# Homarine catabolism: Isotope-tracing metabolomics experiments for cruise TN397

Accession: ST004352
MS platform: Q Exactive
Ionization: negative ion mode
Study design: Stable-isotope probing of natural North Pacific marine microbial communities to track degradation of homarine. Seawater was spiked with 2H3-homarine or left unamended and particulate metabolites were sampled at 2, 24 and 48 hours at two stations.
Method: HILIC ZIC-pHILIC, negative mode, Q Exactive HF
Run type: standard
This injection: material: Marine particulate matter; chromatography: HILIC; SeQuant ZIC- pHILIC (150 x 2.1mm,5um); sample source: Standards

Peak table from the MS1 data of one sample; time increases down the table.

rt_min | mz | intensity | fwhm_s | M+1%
18.47 | 210.059 | 1.0e5 | 20 | -
18.47 | 112.014 | 9.5e4 | 21 | -
18.47 | 96.019 | 8.5e4 | 20 | -
18.47 | 82.960 | 6.3e4 | 41 | -
18.49 | 102.055 | 6.0e4 | 38 | -
18.49 | 102.988 | 5.6e4 | 76 | -
18.50 | 94.029 | 1.9e5 | 88 | -
18.50 | 203.093 | 8.1e4 | 6 | -
18.50 | 123.030 | 6.7e4 | 34 | -
18.50 | 144.019 | 5.4e4 | 62 | -
18.50 | 190.062 | 5.3e4 | 43 | -
18.50 | 157.011 | 5.3e4 | 22 | -
18.50 | 239.105 | 4.9e4 | 47 | -
18.50 | 158.055 | 4.4e4 | 19 | -
18.50 | 61.037 | 4.1e4 | 6 | -
18.53 | 96.969 | 2.0e5 | 222 | -
18.53 | 83.032 | 5.7e4 | 34 | -
18.53 | 171.138 | 4.2e4 | 8 | -
18.55 | 156.942 | 6.0e4 | 6 | -
18.56 | 61.036 | 1.1e5 | 16 | -
18.56 | 61.027 | 7.4e4 | 6 | -
18.56 | 241.084 | 5.6e4 | 51 | -
18.56 | 207.953 | 4.3e4 | 14 | -
18.56 | 181.073 | 3.9e4 | 16 | -
18.58 | 61.017 | 4.2e5 | 7 | -
18.58 | 93.033 | 2.3e5 | 352 | -
18.58 | 172.976 | 8.2e4 | 86 | -
18.58 | 66.017 | 6.7e4 | 39 | -
18.60 | 111.019 | 2.9e5 | 204 | -
18.60 | 229.084 | 6.9e4 | 9 | -
18.60 | 205.160 | 5.7e4 | 41 | -
18.60 | 178.073 | 5.2e4 | 45 | -
18.60 | 237.089 | 5.1e4 | 14 | -
18.60 | 103.029 | 4.6e4 | 17 | -
18.60 | 155.045 | 4.1e4 | 7 | -
18.61 | 129.055 | 6.5e4 | 29 | -
18.61 | 208.950 | 6.0e4 | 95 | -
18.61 | 114.055 | 5.6e4 | 97 | -
18.61 | 232.084 | 4.8e4 | 15 | -
18.61 | 149.083 | 4.2e4 | 24 | -
18.61 | 263.912 | 3.9e4 | 10 | -
18.63 | 255.100 | 5.2e4 | 19 | -
18.63 | 122.024 | 4.2e4 | 34 | -
18.64 | 146.035 | 1.9e5 | 172 | -
18.64 | 132.039 | 5.6e4 | 22 | -
18.64 | 182.047 | 4.1e4 | 27 | -
18.66 | 61.027 | 7.5e4 | 34 | -
18.67 | 127.014 | 4.6e4 | 42 | -
18.69 | 76.990 | 3.7e5 | 459 | -
18.69 | 141.001 | 7.2e4 | 33 | -
18.69 | 217.073 | 4.9e4 | 28 | -
18.70 | 207.088 | 3.8e4 | 13 | -
18.72 | 61.002 | 1.2e5 | 7 | -
18.72 | 128.009 | 6.2e4 | 29 | -
18.72 | 119.043 | 4.5e4 | 25 | -
18.73 | 61.017 | 3.0e5 | 15 | -
18.73 | 124.059 | 4.4e4 | 25 | -
18.73 | 153.030 | 4.2e4 | 29 | -
18.73 | 151.070 | 4.1e4 | 22 | -
18.77 | 214.081 | 6.9e4 | 24 | -
18.78 | 80.916 | 5.4e4 | 57 | -
18.80 | 61.036 | 1.2e5 | 6 | -
18.80 | 186.067 | 3.9e4 | 9 | -
18.81 | 80.011 | 4.0e4 | 11 | -
18.83 | 118.941 | 4.6e5 | 5 | -
18.83 | 120.019 | 1.7e5 | 96 | -
18.83 | 112.051 | 4.9e4 | 30 | -
18.83 | 211.074 | 4.0e4 | 34 | -
18.84 | 147.056 | 5.0e4 | 19 | -
18.86 | 123.038 | 7.5e4 | 7 | -
18.86 | 167.057 | 5.5e4 | 57 | -
18.86 | 155.045 | 4.7e4 | 11 | -
18.86 | 119.048 | 4.4e4 | 7 | -
18.87 | 157.011 | 5.0e4 | 9 | -
18.89 | 61.017 | 4.9e5 | 18 | -
18.89 | 207.088 | 5.5e4 | 8 | -
18.89 | 226.073 | 4.8e4 | 24 | -
18.89 | 199.073 | 4.8e4 | 24 | -
18.89 | 93.000 | 4.6e4 | 85 | -
18.90 | 158.925 | 3.9e5 | 13 | -
18.90 | 149.046 | 2.6e5 | 72 | -
18.90 | 260.861 | 6.6e4 | 9 | -
18.90 | 99.008 | 6.3e4 | 44 | -
18.90 | 141.030 | 5.8e4 | 84 | -
18.90 | 260.874 | 5.3e4 | 7 | -
18.90 | 230.105 | 5.0e4 | 39 | -
18.90 | 146.920 | 4.4e4 | 10 | -
18.90 | 126.066 | 4.3e4 | 6 | -
18.90 | 318.852 | 4.1e4 | 9 | -
18.90 | 278.872 | 4.0e4 | 9 | -
18.90 | 83.043 | 3.8e4 | 7 | -
18.92 | 138.931 | 2.0e5 | 10 | -
18.92 | 78.958 | 1.2e5 | 13 | -
18.92 | 192.077 | 5.0e4 | 36 | -
18.92 | 224.094 | 4.6e4 | 9 | -
18.94 | 91.021 | 2.2e5 | 452 | -
18.94 | 119.060 | 1.1e5 | 60 | -
18.95 | 141.020 | 5.4e4 | 9 | -
18.95 | 103.029 | 5.0e4 | 11 | -
18.95 | 218.068 | 4.9e4 | 9 | -
18.95 | 158.055 | 4.5e4 | 7 | -
18.95 | 108.032 | 3.9e4 | 28 | -
18.98 | 239.106 | 4.3e4 | 16 | -
19.00 | 155.045 | 4.9e4 | 6 | -
19.00 | 124.039 | 3.9e4 | 19 | -
19.01 | 116.928 | 4.3e5 | 45 | -
19.01 | 68.024 | 5.6e4 | 16 | -
19.01 | 82.048 | 4.5e4 | 16 | -
19.04 | 156.942 | 4.4e4 | 20 | -
19.06 | 243.100 | 5.1e4 | 18 | -
19.09 | 61.037 | 5.8e4 | 34 | -
19.12 | 61.003 | 9.7e4 | 36 | -
19.12 | 95.060 | 8.7e4 | 82 | -
19.12 | 61.010 | 4.2e4 | 14 | -
19.12 | 182.057 | 3.9e4 | 31 | -
19.14 | 102.055 | 5.8e4 | 64 | -
19.14 | 185.046 | 4.5e4 | 25 | -
19.15 | 222.930 | 6.0e4 | 19 | -
19.15 | 219.089 | 4.3e4 | 29 | -
19.15 | 272.925 | 4.1e4 | 17 | -
19.18 | 131.043 | 5.0e4 | 31 | -
19.20 | 168.077 | 4.7e4 | 38 | -
19.22 | 107.024 | 4.5e5 | 7 | -
19.22 | 99.019 | 4.0e5 | 343 | -
19.22 | 121.003 | 5.1e4 | 20 | -
19.22 | 119.044 | 5.1e4 | 17 | -
19.22 | 176.065 | 5.1e4 | 7 | -
19.22 | 126.066 | 4.9e4 | 14 | -
19.23 | 101.060 | 1.9e5 | 7 | -
19.23 | 164.065 | 5.4e4 | 124 | -
19.23 | 240.089 | 4.6e4 | 15 | -
19.23 | 255.100 | 3.9e4 | 23 | -
19.25 | 99.925 | 3.8e4 | 20 | -
19.26 | 135.038 | 4.7e4 | 21 | -
19.28 | 158.047 | 1.2e5 | 19 | -
19.28 | 176.057 | 7.6e4 | 18 | -
19.28 | 213.089 | 6.6e4 | 29 | -
19.28 | 69.016 | 4.5e4 | 12 | -
19.29 | 61.996 | 4.8e5 | 21 | -
19.29 | 121.040 | 3.9e5 | 203 | -
19.29 | 196.062 | 7.5e4 | 64 | -
19.29 | 108.032 | 4.5e4 | 21 | -
19.29 | 226.073 | 4.2e4 | 5 | -
19.29 | 220.084 | 4.1e4 | 12 | -
19.31 | 121.051 | 4.5e5 | 19 | 10
19.31 | 61.027 | 8.8e4 | 34 | -
19.31 | 82.960 | 6.1e4 | 22 | -
19.31 | 137.071 | 5.3e4 | 18 | -
19.31 | 132.039 | 5.2e4 | 18 | -
19.31 | 207.088 | 5.1e4 | 19 | -
19.31 | 180.041 | 4.5e4 | 6 | -
19.31 | 217.073 | 4.5e4 | 56 | -
19.31 | 170.047 | 4.4e4 | 37 | -
19.31 | 153.066 | 4.2e4 | 11 | -
19.32 | 146.071 | 1.4e5 | 10 | -
19.34 | 125.071 | 4.5e4 | 11 | -
19.34 | 78.918 | 4.3e4 | 5 | -
19.34 | 144.019 | 4.1e4 | 24 | -
19.35 | 102.988 | 5.2e4 | 19 | -
19.35 | 243.100 | 4.9e4 | 13 | -
19.35 | 182.047 | 4.7e4 | 15 | -
19.35 | 205.160 | 4.3e4 | 7 | -
19.39 | 210.059 | 5.0e4 | 40 | -
19.39 | 172.070 | 3.8e4 | 12 | -
19.42 | 61.010 | 5.2e4 | 6 | -
19.43 | 256.947 | 5.5e4 | 24 | -
19.43 | 115.003 | 3.8e4 | 17 | -
19.45 | 90.009 | 5.0e5 | 17 | -
19.45 | 131.043 | 4.3e4 | 13 | -
19.45 | 103.029 | 4.3e4 | 6 | -
19.46 | 107.024 | 4.4e5 | 20 | -
19.46 | 146.046 | 6.3e4 | 7 | -
19.48 | 114.019 | 1.7e5 | 20 | -
19.49 | 272.925 | 4.8e4 | 23 | -
19.49 | 182.047 | 3.8e4 | 7 | -
19.53 | 68.024 | 5.0e4 | 5 | -
19.54 | 61.036 | 6.3e4 | 5 | -
19.56 | 80.916 | 6.0e4 | 29 | -
19.56 | 199.073 | 5.1e4 | 45 | -
19.56 | 156.041 | 5.0e4 | 20 | -
19.57 | 61.017 | 2.2e5 | 7 | -
19.59 | 100.998 | 4.8e4 | 34 | -
19.59 | 144.975 | 3.9e4 | 5 | -
19.60 | 61.027 | 7.5e4 | 18 | -
19.60 | 69.016 | 4.7e4 | 9 | -
19.60 | 126.019 | 3.9e4 | 9 | -
19.62 | 156.942 | 5.4e4 | 24 | -
19.62 | 218.104 | 4.8e4 | 7 | -
19.62 | 61.009 | 4.7e4 | 11 | -
19.63 | 205.159 | 4.1e4 | 13 | -
19.65 | 97.040 | 4.5e5 | 92 | -
19.65 | 256.947 | 4.3e4 | 32 | -
19.66 | 121.051 | 5.0e5 | 115 | -
19.66 | 123.055 | 4.8e5 | 66 | -
19.66 | 108.019 | 4.6e5 | 137 | -
19.66 | 121.040 | 3.9e5 | 54 | -
19.66 | 138.066 | 3.0e5 | 26 | -
19.66 | 110.043 | 1.5e5 | 71 | -
19.66 | 135.030 | 1.4e5 | 97 | -
19.66 | 117.020 | 1.3e5 | 16 | -
